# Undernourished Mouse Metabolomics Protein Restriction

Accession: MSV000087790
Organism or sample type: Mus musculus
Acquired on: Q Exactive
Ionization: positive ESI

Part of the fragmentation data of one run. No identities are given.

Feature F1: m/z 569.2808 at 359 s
strong (>30%): 88.041
medium (5-30%): 67.055 70.030 79.055 81.071 85.012 91.056 93.071 95.087 105.072 117.072 119.087 129.072 131.088
weak (<5%): 74.007 107.087 120.014 133.103 143.088 145.103 480.232 569.283

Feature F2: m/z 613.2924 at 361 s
strong (>30%): 126.024 462.274
medium (5-30%): 79.055 81.071 93.071 95.087 105.072 107.087 109.102 119.088 131.087 133.103 143.088 145.103 147.119 157.104 159.119 171.119 183.120 185.135 199.151 209.136 213.167 227.146 319.245 337.257 480.285 498.296

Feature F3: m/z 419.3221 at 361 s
strong (>30%): 57.071 71.087 85.103 149.026
weak (<5%): 73.907 128.994 193.087 200.213 289.950

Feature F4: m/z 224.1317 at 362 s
strong (>30%): 93.071 165.057 224.131
medium (5-30%): 58.066 60.082 77.040 79.055 91.056 95.051 113.965 119.051 121.067 141.961 159.972
weak (<5%): 53.040 96.939 97.970 155.977 177.959

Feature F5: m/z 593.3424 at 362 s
strong (>30%): 180.105 303.175
medium (5-30%): 124.078 138.093
weak (<5%): 120.083 136.078

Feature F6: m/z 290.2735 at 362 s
strong (>30%): 88.077 242.252 290.273
medium (5-30%): 56.051 57.071 58.066 74.061
weak (<5%): 54.085 56.053 60.045 71.087 118.088 122.083 272.259

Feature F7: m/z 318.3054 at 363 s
strong (>30%): 256.267 318.305
medium (5-30%): 57.071 70.066 88.077 91.070 102.093 111.062
weak (<5%): 112.904 183.963

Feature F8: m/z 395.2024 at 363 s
strong (>30%): 107.051 229.137 289.159 395.202
medium (5-30%): 79.055 120.083 124.078 134.062 152.073 174.095 212.111 226.126 271.124 271.147 272.132 288.150 289.128
weak (<5%): 198.095 201.141 203.765 240.207 273.128

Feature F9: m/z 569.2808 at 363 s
strong (>30%): 88.041
medium (5-30%): 67.055 70.030 79.056 81.071 83.050 91.056 93.071 105.072 117.071 119.088 145.104
weak (<5%): 177.816 262.255

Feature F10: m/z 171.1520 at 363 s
strong (>30%): 72.046 89.072 171.152
medium (5-30%): 55.055 83.087 100.114

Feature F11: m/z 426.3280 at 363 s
strong (>30%): 355.268 373.279
medium (5-30%): 55.055 67.055 79.055 81.071 83.087 91.056 93.071 95.087 105.071 107.087 109.103 119.087 121.103 131.087 133.103 145.103 147.119 157.104 159.119 161.135 199.151 213.167 227.147 319.246 337.256
weak (<5%): 245.156

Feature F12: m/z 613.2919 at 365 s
strong (>30%): 126.024 462.273 480.283
medium (5-30%): 67.055 81.071 91.056 93.071 95.087 105.071 107.087 108.013 119.087 131.088 143.087 145.104 147.119 157.103 159.119 171.120 183.120 185.135 199.150 209.135 227.146 319.247 337.256 498.292 516.308

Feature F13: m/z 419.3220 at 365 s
strong (>30%): 57.071 71.087 85.102 149.026
weak (<5%): 78.897 121.030

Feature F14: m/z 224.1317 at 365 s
strong (>30%): 93.071 165.057 224.131
medium (5-30%): 58.066 60.082 77.040 79.055 91.056 95.051 113.965 119.051 121.067 141.961 155.977
weak (<5%): 103.056 159.971 200.976

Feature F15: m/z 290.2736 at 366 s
strong (>30%): 242.251 290.273
medium (5-30%): 56.051 57.071 74.061 88.077 118.088
weak (<5%): 58.066 60.045 64.964 86.062 86.922 166.054 186.124

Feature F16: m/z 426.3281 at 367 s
strong (>30%): 355.268 373.279
medium (5-30%): 79.056 81.071 91.055 93.071 95.087 101.061 105.071 107.087 109.103 119.088 131.088 133.103 135.118 145.104 157.103 159.119 185.136 199.151 213.166 337.258
weak (<5%): 55.055 55.080 59.950 90.101 147.118 178.880

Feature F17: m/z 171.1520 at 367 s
strong (>30%): 72.045 89.072 171.152
medium (5-30%): 55.055 83.087 100.114
weak (<5%): 83.051 148.980 150.060

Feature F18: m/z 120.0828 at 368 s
strong (>30%): 103.056 120.083
medium (5-30%): 93.071
weak (<5%): 50.056

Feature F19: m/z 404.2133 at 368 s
strong (>30%): 105.072 121.067
medium (5-30%): 69.035 93.071
weak (<5%): 55.055 79.055 83.050 129.057 147.067

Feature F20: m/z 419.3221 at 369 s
strong (>30%): 57.071 71.087 85.102 149.026

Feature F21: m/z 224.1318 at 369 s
strong (>30%): 93.071 165.057 224.131
medium (5-30%): 58.066 60.082 77.040 79.055 91.056 95.051 113.965 119.051 121.067 141.961 155.977
weak (<5%): 56.943 72.938 97.970 103.056 150.029 159.972 200.975

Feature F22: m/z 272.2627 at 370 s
strong (>30%): 254.252
medium (5-30%): 55.055 56.051 57.071 58.066 67.055 69.071 81.071 93.072 95.087 224.240 236.242
weak (<5%): 83.087 107.086 137.823 158.041 211.781

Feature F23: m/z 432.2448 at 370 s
strong (>30%): 105.072
medium (5-30%): 69.035 93.071 121.067
weak (<5%): 387.186

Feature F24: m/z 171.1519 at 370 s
strong (>30%): 72.045 89.072 171.152
medium (5-30%): 55.055 83.087 100.113

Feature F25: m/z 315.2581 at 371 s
strong (>30%): 81.071 121.103 139.114 203.131 259.194
medium (5-30%): 55.055 67.055 69.071 69.077 79.055 83.050 93.071 95.087 97.103 107.087 131.088 149.099 185.121

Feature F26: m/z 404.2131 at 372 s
strong (>30%): 105.071 121.067
medium (5-30%): 69.035 93.071
weak (<5%): 83.050 85.030 91.056 111.045 119.051 129.057 147.068

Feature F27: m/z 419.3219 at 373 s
strong (>30%): 57.071 71.087 85.102 149.026
weak (<5%): 78.908 109.880 185.196 264.171 306.112

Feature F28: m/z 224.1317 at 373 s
strong (>30%): 93.071 165.057 224.131
medium (5-30%): 58.066 60.082 77.040 79.055 91.056 95.051 113.965 119.051 121.067 141.961 155.977 159.971
weak (<5%): 56.943 97.970 103.055 137.966 156.985 200.976

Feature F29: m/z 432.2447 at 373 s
strong (>30%): 105.072
medium (5-30%): 69.035 93.071 121.067
weak (<5%): 83.050

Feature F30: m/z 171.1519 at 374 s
strong (>30%): 72.046 89.072 171.152
medium (5-30%): 55.055 83.087 100.114
weak (<5%): 98.913

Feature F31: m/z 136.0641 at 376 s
strong (>30%): 136.064
medium (5-30%): 91.056 118.067 119.037
weak (<5%): 74.927 94.042 114.060 119.051

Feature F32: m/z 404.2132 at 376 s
strong (>30%): 105.071 121.067
medium (5-30%): 69.035 81.945 93.071 111.045
weak (<5%): 57.035 79.055 193.957 302.261

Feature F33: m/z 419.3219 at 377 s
strong (>30%): 57.071 71.087 85.102 149.026
weak (<5%): 80.078 167.036 177.867 360.816

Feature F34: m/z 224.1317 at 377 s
strong (>30%): 93.071 165.057 224.131
medium (5-30%): 58.066 60.082 77.040 79.055 91.055 95.051 113.965 119.051 121.067 141.961 155.977
weak (<5%): 97.970 103.056 137.966 159.971 200.975

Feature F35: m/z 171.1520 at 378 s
strong (>30%): 72.046 89.072 171.152
medium (5-30%): 55.055 83.087 100.114
weak (<5%): 86.097

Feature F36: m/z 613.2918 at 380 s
strong (>30%): 126.024 462.274 480.284
medium (5-30%): 81.071 91.056 93.071 95.087 105.071 107.087 108.013 119.087 131.087 133.103 143.088 145.104 147.119 157.104 159.119 171.119 183.120 185.135 199.151 209.135 213.167 227.147 319.247 337.256 498.295

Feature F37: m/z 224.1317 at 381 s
strong (>30%): 93.071 165.057 224.131
medium (5-30%): 58.066 60.082 77.040 79.055 91.056 97.970 113.965 119.051 121.067 141.961 155.977 159.972 200.975
weak (<5%): 56.943 72.938 95.051 114.950 137.966 177.959

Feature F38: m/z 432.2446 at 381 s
strong (>30%): 105.071
medium (5-30%): 69.035 93.071 119.087 121.067 133.067
weak (<5%): 83.050 107.087 129.057 134.070 135.082

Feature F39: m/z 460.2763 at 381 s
strong (>30%): 119.087
medium (5-30%): 69.035 107.087 135.082
weak (<5%): 111.046 281.144

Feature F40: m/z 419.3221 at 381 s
strong (>30%): 57.071 71.087 85.102 149.026
medium (5-30%): 121.031 127.150 335.887
weak (<5%): 202.028 376.260

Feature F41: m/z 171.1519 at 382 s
strong (>30%): 72.045 89.072 171.152
medium (5-30%): 55.055 83.087 100.113
weak (<5%): 83.091 91.115 98.953 106.145 111.008 147.067

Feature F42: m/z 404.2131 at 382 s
strong (>30%): 105.072 121.067
medium (5-30%): 67.055 69.035 83.050 93.071 111.046 129.056
weak (<5%): 79.055 91.056 121.102 229.145

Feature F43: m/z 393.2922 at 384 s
strong (>30%): 376.264
medium (5-30%): 57.071 209.132 293.191 302.190
weak (<5%): 107.051 179.036 299.143

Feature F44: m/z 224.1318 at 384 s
strong (>30%): 93.071 165.057 224.131
medium (5-30%): 58.066 60.082 77.040 79.055 91.056 95.051 113.965 119.051 121.067 141.961
weak (<5%): 56.943 72.938 73.066 97.970 103.056 137.967 155.977 159.972 177.960 200.975

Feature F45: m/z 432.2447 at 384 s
strong (>30%): 105.072
medium (5-30%): 69.035 93.071 119.087 121.067 133.067
weak (<5%): 107.087 129.056 135.082 147.068 267.127

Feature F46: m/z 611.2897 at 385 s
strong (>30%): 84.046 130.052
medium (5-30%): 56.051 67.055 79.055 81.071 88.041 91.055 95.087 105.071 117.072 119.087 126.024 131.087 162.024
weak (<5%): 93.071 129.071 143.088

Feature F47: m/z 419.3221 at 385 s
strong (>30%): 57.071 71.087 85.103 149.026
medium (5-30%): 127.150
weak (<5%): 58.996 228.914 279.074 319.055 374.073

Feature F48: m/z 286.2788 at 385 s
strong (>30%): 268.267
medium (5-30%): 55.055 56.051 57.071 67.055 69.071 79.055 81.071 95.087 238.257 250.255
weak (<5%): 60.045 83.087 88.997 93.071 96.868 97.102 128.063

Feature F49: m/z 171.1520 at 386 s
strong (>30%): 72.046 89.072 171.152
medium (5-30%): 55.055 83.087 100.113
weak (<5%): 66.880 107.088

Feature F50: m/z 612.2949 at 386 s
strong (>30%): 84.046 130.052
medium (5-30%): 56.050 67.055 68.907 81.071 88.040 91.055 105.071 126.024 131.055 320.107 398.166 489.695
weak (<5%): 53.922

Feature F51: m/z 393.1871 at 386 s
strong (>30%): 376.265 393.186
medium (5-30%): 57.071 209.132 299.144 302.191
weak (<5%): 293.192
